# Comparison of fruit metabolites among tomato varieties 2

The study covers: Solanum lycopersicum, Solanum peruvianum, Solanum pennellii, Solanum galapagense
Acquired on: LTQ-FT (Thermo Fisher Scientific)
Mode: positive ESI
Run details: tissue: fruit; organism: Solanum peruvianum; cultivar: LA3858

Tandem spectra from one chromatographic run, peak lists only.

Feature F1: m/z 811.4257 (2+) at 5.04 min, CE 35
666.274:13 679.816:10 680.455:41 722.905:15 736.333:12 736.986:100 788.250:16 788.976:9 1066.509:10 1165.529:19

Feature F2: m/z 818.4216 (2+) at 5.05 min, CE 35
665.985:23 679.998:40 722.648:18 736.486:61 778.247:42 786.602:100 801.023:19 1164.507:41 1165.590:19 1221.469:19

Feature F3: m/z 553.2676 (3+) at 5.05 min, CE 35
532.377:26 533.683:25 541.972:32 575.519:37 632.050:59 676.516:34 690.502:100 691.442:24 701.658:30 733.066:33

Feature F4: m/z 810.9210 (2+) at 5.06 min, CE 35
665.960:16 680.019:67 722.606:19 736.439:100 737.078:53 788.086:22 793.179:12 1065.485:11 1164.500:26 1165.539:17

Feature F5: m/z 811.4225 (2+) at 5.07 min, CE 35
666.266:15 680.364:72 722.766:10 736.539:42 737.139:100 788.288:16 789.007:10 793.648:15 1066.525:10 1165.501:19

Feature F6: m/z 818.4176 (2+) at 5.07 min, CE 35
666.086:13 680.030:46 722.598:15 736.454:74 777.986:54 786.562:100 1065.393:19 1164.499:42 1165.640:15 1221.471:18

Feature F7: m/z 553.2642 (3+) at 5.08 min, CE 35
457.122:35 533.606:21 541.976:35 622.001:26 631.753:32 632.542:32 676.501:28 690.560:100 701.570:23 733.145:28

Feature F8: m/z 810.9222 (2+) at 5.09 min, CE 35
666.034:14 680.093:46 722.609:15 736.561:100 737.429:9 787.843:12 788.603:11 793.215:8 1164.503:18 1165.516:8

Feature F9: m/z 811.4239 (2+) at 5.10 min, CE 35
666.212:13 680.254:39 680.906:10 722.803:11 736.928:100 788.501:18 793.884:7 1164.399:5 1165.500:17 1222.546:6

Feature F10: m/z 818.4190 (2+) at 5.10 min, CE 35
679.780:35 680.412:22 736.263:50 736.973:36 744.496:18 777.967:63 786.620:100 801.032:19 1065.460:17 1164.527:46

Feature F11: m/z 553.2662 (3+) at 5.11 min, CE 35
425.981:19 457.175:17 541.855:22 575.460:20 632.022:40 676.396:16 690.553:100 701.568:19 732.944:19 747.463:16

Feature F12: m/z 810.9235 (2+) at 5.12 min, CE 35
665.812:10 666.576:8 680.105:61 722.563:16 736.575:100 737.407:13 788.131:16 1164.476:16 1165.455:11 1221.515:7

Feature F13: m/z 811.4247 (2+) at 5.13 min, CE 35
666.165:11 680.218:52 681.027:16 722.741:13 736.808:100 737.558:24 788.309:14 793.675:11 1164.469:10 1165.518:17

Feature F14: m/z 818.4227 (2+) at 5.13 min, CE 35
666.014:22 679.797:43 680.434:16 736.238:51 736.882:31 777.816:43 786.579:100 1065.488:22 1164.512:46 1165.625:18

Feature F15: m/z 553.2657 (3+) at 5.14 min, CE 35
425.969:22 457.324:23 533.575:30 541.826:38 575.346:31 631.921:61 676.570:41 690.566:100 733.179:23 746.990:24

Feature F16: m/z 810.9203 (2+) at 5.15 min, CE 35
666.060:20 680.060:72 722.593:18 736.394:100 737.005:55 788.028:27 793.235:15 1065.461:10 1164.459:27 1165.526:15

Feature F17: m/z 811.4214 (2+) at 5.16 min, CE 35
666.231:15 680.256:51 680.955:19 722.809:16 736.784:100 737.494:35 788.510:22 793.832:13 1164.768:12 1165.571:16

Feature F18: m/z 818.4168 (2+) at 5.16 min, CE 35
666.117:19 679.941:56 736.454:76 778.138:46 786.591:100 994.466:13 1065.411:19 1164.507:54 1165.608:19 1221.525:15

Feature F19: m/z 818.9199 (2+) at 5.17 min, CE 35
666.031:29 680.038:79 736.625:100 777.882:54 778.660:26 786.396:75 787.029:86 801.126:23 1164.559:52 1165.578:31

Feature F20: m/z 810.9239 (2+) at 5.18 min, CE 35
665.792:7 680.047:55 722.394:9 736.536:100 737.416:9 788.040:18 793.238:7 1065.368:7 1164.506:18 1165.499:10

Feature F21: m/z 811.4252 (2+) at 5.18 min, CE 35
666.285:13 680.212:48 680.965:15 722.786:12 736.773:100 737.457:29 788.409:18 793.713:9 1164.568:9 1165.546:16

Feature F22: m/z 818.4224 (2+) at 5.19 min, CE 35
679.987:53 722.721:14 736.463:54 744.360:15 777.861:43 786.586:100 1065.423:23 1164.526:35 1165.617:19 1221.512:18

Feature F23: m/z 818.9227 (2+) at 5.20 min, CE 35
666.014:26 680.102:62 736.573:100 777.810:39 778.572:27 786.368:78 787.094:83 1065.458:28 1164.551:60 1165.521:27

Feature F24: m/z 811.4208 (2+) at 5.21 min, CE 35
666.232:14 679.802:11 680.483:52 723.126:11 736.470:22 737.158:100 788.546:20 794.025:8 1164.483:8 1165.473:15

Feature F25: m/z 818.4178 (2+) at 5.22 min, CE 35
666.001:20 680.017:57 736.502:62 777.878:38 778.485:13 786.578:100 801.090:18 1065.430:20 1164.476:48 1165.627:14

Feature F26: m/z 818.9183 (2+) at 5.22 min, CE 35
679.792:29 680.483:33 736.292:35 736.988:31 777.787:32 778.521:18 786.610:100 801.045:13 1164.509:35 1165.510:20

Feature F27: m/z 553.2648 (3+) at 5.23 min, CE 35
426.008:29 457.198:24 532.315:24 541.925:33 575.494:44 621.987:27 631.971:61 676.535:28 690.528:100 733.044:27

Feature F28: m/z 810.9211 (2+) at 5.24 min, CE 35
665.845:8 680.027:52 681.000:8 722.654:14 736.560:100 737.375:11 788.434:11 793.138:9 1164.510:16 1165.608:9

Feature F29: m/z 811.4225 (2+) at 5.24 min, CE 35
666.170:11 680.199:36 680.864:11 722.796:12 736.418:18 737.051:100 788.347:19 789.043:7 1066.518:8 1165.538:12

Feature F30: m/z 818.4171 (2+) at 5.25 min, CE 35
665.851:18 680.028:57 736.251:47 736.960:27 777.814:34 778.509:19 786.569:100 801.136:20 1065.407:19 1164.528:44

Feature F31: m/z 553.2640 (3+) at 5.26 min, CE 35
451.378:21 457.074:23 533.309:24 541.737:36 575.483:39 622.020:23 631.735:44 632.444:24 681.650:21 690.513:100

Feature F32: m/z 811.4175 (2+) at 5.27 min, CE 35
666.281:12 679.794:9 680.496:54 723.045:10 736.832:100 737.535:22 788.390:19 793.624:9 1165.553:15 1222.556:8

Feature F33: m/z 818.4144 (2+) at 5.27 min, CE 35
666.005:18 680.018:46 736.264:43 736.940:25 777.967:59 786.616:100 801.099:17 1065.476:20 1164.495:40 1165.603:19

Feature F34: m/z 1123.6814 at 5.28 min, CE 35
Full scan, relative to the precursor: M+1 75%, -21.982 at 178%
994.842:3 995.699:5 1038.467:5 1065.733:22 1066.616:100 1096.652:3 1106.089:10 1106.705:19

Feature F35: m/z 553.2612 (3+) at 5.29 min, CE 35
533.427:35 541.934:57 575.494:54 621.954:34 632.040:82 676.269:32 690.358:100 691.086:63 701.539:36 733.082:42

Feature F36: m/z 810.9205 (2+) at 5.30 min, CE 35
666.056:11 680.085:50 722.631:12 736.534:100 737.387:9 788.074:18 1065.462:9 1164.490:16 1165.537:9 1221.409:8

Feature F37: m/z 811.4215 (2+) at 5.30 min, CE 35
666.283:13 679.919:15 680.587:44 722.793:14 736.774:100 737.451:31 788.540:26 794.085:8 1066.577:7 1165.533:16

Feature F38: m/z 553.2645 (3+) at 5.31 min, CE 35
425.893:26 532.308:25 541.923:46 575.474:44 631.766:32 632.372:24 676.571:44 690.533:100 701.600:32 733.085:34

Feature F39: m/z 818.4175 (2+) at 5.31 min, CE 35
665.786:22 680.110:81 736.532:100 777.989:86 786.413:99 787.090:45 801.155:24 1065.447:22 1164.549:73 1165.575:28

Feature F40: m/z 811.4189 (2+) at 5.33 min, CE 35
666.238:10 679.869:8 680.528:38 723.013:12 736.922:100 788.570:16 793.607:9 1066.478:7 1165.496:14 1222.568:8

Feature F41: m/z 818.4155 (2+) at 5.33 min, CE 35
665.822:16 680.014:55 722.518:16 736.511:75 777.774:43 786.541:100 801.013:15 1065.470:24 1164.510:47 1165.508:17

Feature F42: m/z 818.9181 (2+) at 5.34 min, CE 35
666.010:19 680.084:53 736.273:43 736.969:37 777.801:37 778.626:23 786.604:100 801.082:19 1164.465:41 1165.567:23

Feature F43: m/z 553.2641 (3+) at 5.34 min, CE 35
457.209:26 541.883:46 575.473:40 621.880:31 631.767:43 632.578:39 690.539:100 701.595:28 733.006:31 747.161:28

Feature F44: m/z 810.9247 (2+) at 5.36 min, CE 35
680.051:47 680.960:7 723.178:7 736.584:100 787.782:6 788.509:11 1065.452:7 1164.542:15 1165.525:9 1221.537:6

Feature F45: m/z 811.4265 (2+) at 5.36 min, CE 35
666.504:10 680.398:50 722.768:8 736.946:100 788.332:12 793.698:9 1164.482:7 1165.490:15 1166.607:6 1222.544:7

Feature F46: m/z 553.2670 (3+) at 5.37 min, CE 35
456.964:26 460.749:25 538.313:31 541.697:52 575.454:55 631.990:75 676.514:37 690.291:100 690.933:81 733.048:34

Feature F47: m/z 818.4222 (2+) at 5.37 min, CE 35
679.991:62 722.591:15 736.541:80 777.980:50 786.598:100 800.835:13 1065.451:19 1164.520:42 1165.670:18 1221.525:19

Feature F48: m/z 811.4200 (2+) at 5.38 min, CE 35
666.444:16 680.272:55 681.069:11 722.793:11 736.781:100 737.387:30 788.390:17 793.547:10 1165.456:18 1222.579:10

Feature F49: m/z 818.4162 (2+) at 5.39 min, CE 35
680.063:58 736.511:82 777.775:43 778.434:21 786.654:100 801.110:19 994.476:16 1065.485:17 1164.533:45 1165.583:23

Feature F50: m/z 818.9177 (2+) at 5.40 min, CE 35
679.757:31 680.520:31 722.598:19 736.265:44 736.883:30 777.789:37 778.589:25 786.626:100 801.209:22 1164.498:42

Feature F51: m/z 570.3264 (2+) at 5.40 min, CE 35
408.412:3 483.059:5 492.066:5 506.008:8 539.550:7 541.531:100 548.389:4 561.502:12

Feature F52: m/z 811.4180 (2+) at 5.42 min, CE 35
666.587:14 679.802:15 680.497:65 722.798:13 736.802:100 737.493:37 788.596:32 793.651:11 1066.445:13 1165.463:19

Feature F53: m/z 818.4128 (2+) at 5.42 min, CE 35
666.112:19 679.982:53 736.534:65 744.521:17 778.007:60 786.711:100 800.891:16 1065.454:18 1164.429:43 1165.620:17

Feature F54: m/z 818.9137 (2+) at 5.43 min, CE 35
666.041:13 680.045:48 722.623:15 736.530:59 778.061:48 786.618:100 801.131:13 1065.414:14 1164.570:37 1165.578:20

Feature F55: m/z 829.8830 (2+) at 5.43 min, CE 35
583.321:100 584.347:23 680.345:13 710.017:31 797.618:16 812.685:17 1058.395:41 1059.357:18 1075.283:25 1076.318:13

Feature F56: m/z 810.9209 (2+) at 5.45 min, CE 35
666.028:11 679.867:30 680.530:21 723.043:8 736.531:100 737.407:10 788.067:17 1065.510:9 1164.463:17 1165.600:9

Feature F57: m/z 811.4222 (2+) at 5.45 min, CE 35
666.301:13 680.415:49 722.812:11 736.910:100 788.503:15 793.386:6 1066.534:6 1164.521:8 1165.502:15 1222.574:6

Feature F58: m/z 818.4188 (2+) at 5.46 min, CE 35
665.971:17 680.004:45 722.593:20 736.515:72 777.980:58 786.595:100 801.058:15 1065.469:14 1164.502:39 1165.622:18

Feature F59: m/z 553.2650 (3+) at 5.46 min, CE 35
451.472:33 541.943:64 575.400:50 621.875:40 631.960:81 690.385:100 690.993:84 701.619:42 733.086:47 747.010:33

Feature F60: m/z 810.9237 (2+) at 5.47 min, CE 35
665.990:20 680.070:68 722.665:17 736.372:100 737.009:68 787.958:17 788.591:12 793.068:10 1164.560:22 1165.620:12

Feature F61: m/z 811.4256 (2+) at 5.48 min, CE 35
666.255:13 680.268:56 680.942:14 722.751:14 736.711:100 737.406:39 788.542:28 794.055:11 1164.673:13 1165.538:19

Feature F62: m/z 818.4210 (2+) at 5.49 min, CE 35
680.005:99 736.293:81 736.954:48 777.632:32 778.261:70 786.281:100 786.906:68 801.059:32 1065.337:36 1164.511:80

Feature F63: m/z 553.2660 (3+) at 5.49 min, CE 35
457.055:28 532.336:17 541.785:32 575.315:22 621.964:22 632.055:43 676.475:30 690.485:100 701.483:28 732.849:26

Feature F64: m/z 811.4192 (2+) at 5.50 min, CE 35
666.609:16 680.227:57 680.986:17 723.005:14 736.751:100 737.431:48 788.492:25 793.638:13 1165.550:19 1222.591:12

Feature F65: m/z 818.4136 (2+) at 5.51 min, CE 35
666.085:16 679.985:55 736.497:66 778.072:44 786.582:100 800.989:17 1065.452:16 1164.496:44 1165.527:14 1221.517:15

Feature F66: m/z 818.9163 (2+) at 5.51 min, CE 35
665.797:14 680.071:47 736.300:45 737.015:31 744.594:15 777.839:32 778.559:26 786.601:100 1164.483:37 1165.507:18

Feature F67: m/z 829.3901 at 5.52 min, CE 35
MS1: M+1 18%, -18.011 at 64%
583.360:100 584.415:16 680.379:11 701.215:11 707.486:10 710.075:27 797.561:18 808.463:8 812.378:25 820.862:8

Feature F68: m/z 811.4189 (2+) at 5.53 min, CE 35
666.383:18 679.916:19 680.532:42 722.841:19 736.783:100 737.487:32 788.544:28 793.631:12 1164.485:10 1165.537:21

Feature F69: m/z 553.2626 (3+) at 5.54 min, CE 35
533.813:30 541.844:39 575.320:22 575.980:22 631.755:28 632.512:29 676.542:33 690.524:100 701.577:23 733.034:24

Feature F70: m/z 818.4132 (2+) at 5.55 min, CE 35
666.046:25 679.873:44 680.530:32 736.525:100 777.839:47 778.544:30 786.374:87 787.030:57 1164.496:56 1165.499:27

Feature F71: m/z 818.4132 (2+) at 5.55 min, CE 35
680.025:55 722.567:12 736.518:68 778.005:63 786.616:100 800.815:11 1065.460:17 1164.559:41 1165.582:16 1221.474:17

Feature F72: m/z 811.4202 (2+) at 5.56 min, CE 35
666.163:14 680.228:54 681.045:18 722.778:16 736.786:100 737.474:38 788.508:30 793.511:11 1165.543:19 1222.508:9

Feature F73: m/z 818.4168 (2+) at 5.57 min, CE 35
666.020:18 680.034:55 722.508:14 736.506:72 778.032:58 786.595:100 800.999:16 1065.388:17 1164.478:44 1165.444:15

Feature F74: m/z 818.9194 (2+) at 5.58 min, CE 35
666.078:25 679.998:84 736.525:100 777.854:68 778.602:32 786.375:79 787.167:89 801.000:30 1164.485:45 1165.516:26

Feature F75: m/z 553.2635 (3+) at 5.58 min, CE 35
425.905:29 451.505:25 541.714:43 575.514:44 631.993:56 676.529:50 681.609:23 690.540:100 701.523:27 733.039:32

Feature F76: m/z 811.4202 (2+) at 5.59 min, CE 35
666.221:13 679.921:15 680.523:52 723.036:16 736.456:20 737.060:100 788.507:23 793.771:16 1066.475:8 1165.526:19

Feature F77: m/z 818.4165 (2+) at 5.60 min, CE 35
666.086:16 680.033:45 736.327:27 737.034:35 777.741:30 778.556:23 786.576:100 801.510:21 1164.457:32 1165.463:19

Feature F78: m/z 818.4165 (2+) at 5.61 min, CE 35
679.808:35 680.530:21 736.307:49 736.989:23 777.807:46 778.502:17 786.573:100 801.104:16 1164.444:34 1165.525:20

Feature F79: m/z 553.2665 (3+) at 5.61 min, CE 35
425.824:30 457.146:35 533.856:37 541.841:38 575.508:54 631.980:91 676.574:40 690.271:100 691.053:88 701.518:50

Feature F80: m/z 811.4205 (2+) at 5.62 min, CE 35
666.444:11 680.371:64 722.936:21 736.451:21 737.064:100 788.558:22 1066.419:8 1164.528:8 1165.494:16 1222.609:8

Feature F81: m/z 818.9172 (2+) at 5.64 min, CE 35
666.029:23 680.055:53 736.520:64 778.005:52 786.579:100 787.428:18 801.497:23 1065.431:14 1164.516:40 1165.480:25

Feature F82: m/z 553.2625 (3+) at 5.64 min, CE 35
457.089:34 532.157:33 538.549:41 541.885:70 575.335:47 621.917:56 632.047:100 690.267:97 690.971:84 733.093:39

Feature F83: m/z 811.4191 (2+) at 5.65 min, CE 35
666.446:12 680.195:41 680.880:17 723.003:15 736.763:100 737.488:29 788.427:16 793.770:14 1164.482:9 1165.471:19

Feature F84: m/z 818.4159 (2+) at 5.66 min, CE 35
680.029:50 736.306:33 736.958:22 777.826:30 778.515:17 786.600:100 800.806:15 1065.503:16 1164.518:41 1165.486:18

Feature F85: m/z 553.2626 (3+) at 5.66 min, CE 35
541.870:42 575.473:46 621.931:26 631.817:43 632.652:33 676.551:36 690.566:100 701.531:23 733.151:33 747.048:20

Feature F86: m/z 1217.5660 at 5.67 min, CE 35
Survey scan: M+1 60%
395.214:52 450.230:30 810.479:98 1031.581:21 1034.038:100 1097.040:47

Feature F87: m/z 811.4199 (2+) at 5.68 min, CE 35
666.243:11 680.227:44 680.957:17 722.762:9 736.943:100 737.886:9 788.533:19 793.638:10 1165.539:19 1222.526:7

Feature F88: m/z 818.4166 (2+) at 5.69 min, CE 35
666.095:15 680.033:50 736.323:32 736.975:23 777.988:44 786.636:100 1065.462:16 1164.519:38 1165.593:15 1221.476:13

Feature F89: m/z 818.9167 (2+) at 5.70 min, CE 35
666.090:32 680.047:78 722.576:26 736.607:100 777.793:62 778.496:32 786.366:83 787.057:91 1164.535:66 1165.561:37

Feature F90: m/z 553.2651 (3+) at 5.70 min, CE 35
481.070:20 519.817:19 532.171:19 533.538:25 542.289:21 575.518:27 621.862:24 631.982:59 676.526:33 690.516:100

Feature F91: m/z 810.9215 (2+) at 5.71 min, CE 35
666.053:13 679.889:34 680.500:23 722.494:12 736.532:100 737.395:12 788.061:16 1164.516:15 1165.570:10 1221.447:9

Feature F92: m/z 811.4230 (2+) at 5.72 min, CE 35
666.271:16 680.280:60 681.041:14 722.781:14 736.720:100 737.426:46 788.317:21 789.052:10 1164.458:10 1165.496:21

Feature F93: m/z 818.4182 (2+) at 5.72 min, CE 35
666.033:15 679.737:33 680.390:20 722.601:18 736.497:66 777.776:35 778.412:16 786.593:100 1164.557:43 1165.615:17

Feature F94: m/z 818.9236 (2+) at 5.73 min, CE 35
665.968:20 680.013:45 736.576:76 744.672:16 778.094:57 786.683:100 787.499:15 1065.488:16 1164.522:40 1165.544:25

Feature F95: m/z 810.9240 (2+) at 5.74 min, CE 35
666.087:13 679.981:44 722.655:14 736.586:100 737.419:12 787.911:19 788.724:7 1065.450:8 1164.474:18 1165.530:9

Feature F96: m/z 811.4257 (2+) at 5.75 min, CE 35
666.237:14 680.198:43 680.930:14 736.768:100 737.396:30 788.270:19 794.087:8 1066.530:7 1164.541:7 1165.450:19

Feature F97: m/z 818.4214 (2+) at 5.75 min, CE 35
680.039:57 736.481:60 777.739:38 778.525:18 786.628:100 801.010:15 1065.441:13 1164.523:41 1165.616:18 1221.503:15

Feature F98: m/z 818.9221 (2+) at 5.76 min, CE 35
666.064:19 680.036:59 736.553:67 737.455:20 778.086:66 786.684:100 801.215:20 1065.416:16 1164.462:43 1165.553:25

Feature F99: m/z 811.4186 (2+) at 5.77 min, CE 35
666.242:15 679.838:10 680.480:53 722.935:16 736.780:100 737.468:32 788.297:18 1066.395:9 1164.511:9 1165.532:17

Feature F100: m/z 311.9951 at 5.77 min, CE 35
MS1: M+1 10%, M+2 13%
177.032:6 204.014:19 206.048:11 210.136:4 211.168:8 246.050:56 247.081:10 248.050:32 269.936:47 283.964:100

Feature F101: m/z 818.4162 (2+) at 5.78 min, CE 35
666.056:21 679.975:52 736.505:71 777.784:41 778.409:18 786.634:100 1065.375:15 1164.467:41 1165.547:17 1221.534:17

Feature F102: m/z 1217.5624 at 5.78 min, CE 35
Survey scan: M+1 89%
609.897:100 1050.935:63

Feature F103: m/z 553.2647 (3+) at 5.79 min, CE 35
426.042:34 532.162:31 533.623:40 541.883:29 575.465:34 622.072:36 631.926:67 676.462:41 690.573:100 701.583:33

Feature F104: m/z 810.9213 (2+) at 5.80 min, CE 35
666.104:15 680.038:45 722.540:12 736.559:100 737.429:14 787.870:13 788.582:10 793.357:10 1065.441:10 1164.523:18

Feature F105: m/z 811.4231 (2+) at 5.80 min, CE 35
680.219:49 681.001:18 722.842:12 736.808:100 737.481:42 788.545:22 793.828:10 1164.495:10 1165.542:20 1222.658:10

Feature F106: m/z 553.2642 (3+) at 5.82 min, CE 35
541.959:33 575.252:19 576.129:19 631.737:36 632.613:27 676.522:27 690.521:100 701.614:19 733.045:22 747.016:22

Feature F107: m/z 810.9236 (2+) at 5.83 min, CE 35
666.039:26 680.040:89 722.541:20 736.325:100 736.960:91 788.040:34 793.078:11 1065.391:14 1164.456:33 1165.530:18

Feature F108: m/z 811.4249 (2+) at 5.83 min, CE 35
666.194:17 680.241:51 681.036:22 722.789:16 736.792:100 737.457:38 788.344:19 793.595:11 1164.499:11 1165.517:20

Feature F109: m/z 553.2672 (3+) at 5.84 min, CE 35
533.611:24 541.918:28 575.278:25 621.860:26 631.778:43 632.562:33 676.506:24 690.519:100 701.632:31 732.971:33

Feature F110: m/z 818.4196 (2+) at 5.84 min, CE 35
665.862:13 680.014:43 722.589:12 736.505:53 777.815:37 786.594:100 801.116:15 1065.371:16 1164.470:34 1165.610:15

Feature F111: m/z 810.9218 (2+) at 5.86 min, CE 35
666.163:30 680.043:80 722.722:30 736.273:86 737.050:100 787.991:28 793.206:13 1164.476:24 1165.530:17 1221.520:13

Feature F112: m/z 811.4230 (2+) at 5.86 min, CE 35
666.151:10 680.206:47 680.932:12 722.974:15 736.807:100 737.576:22 788.500:18 1164.640:9 1165.571:17 1222.546:9

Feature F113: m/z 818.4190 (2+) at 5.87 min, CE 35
666.075:17 680.082:63 722.602:16 736.255:40 736.877:28 777.851:41 778.495:16 786.560:100 1164.510:42 1165.515:22

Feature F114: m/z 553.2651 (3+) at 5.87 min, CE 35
457.173:21 533.707:20 541.861:35 575.495:31 622.002:22 632.007:53 676.545:31 690.527:100 701.567:25 733.029:28

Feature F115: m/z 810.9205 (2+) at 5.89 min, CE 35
666.020:26 679.757:58 680.458:62 736.292:100 737.032:98 787.809:25 788.530:23 793.174:22 1164.469:40 1165.527:22

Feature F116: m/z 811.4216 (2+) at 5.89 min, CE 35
666.160:12 680.253:53 680.974:18 722.871:13 736.425:22 737.051:100 788.341:17 793.586:14 1164.486:8 1165.496:20

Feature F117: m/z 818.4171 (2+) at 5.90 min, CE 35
666.023:17 680.041:50 736.584:65 777.553:16 778.182:36 786.585:100 801.030:16 1065.454:18 1164.608:43 1165.660:15

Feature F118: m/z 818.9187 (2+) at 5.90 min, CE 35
680.028:53 722.623:16 736.253:53 737.045:41 777.847:38 778.565:19 786.566:100 801.199:17 1164.535:41 1165.550:20
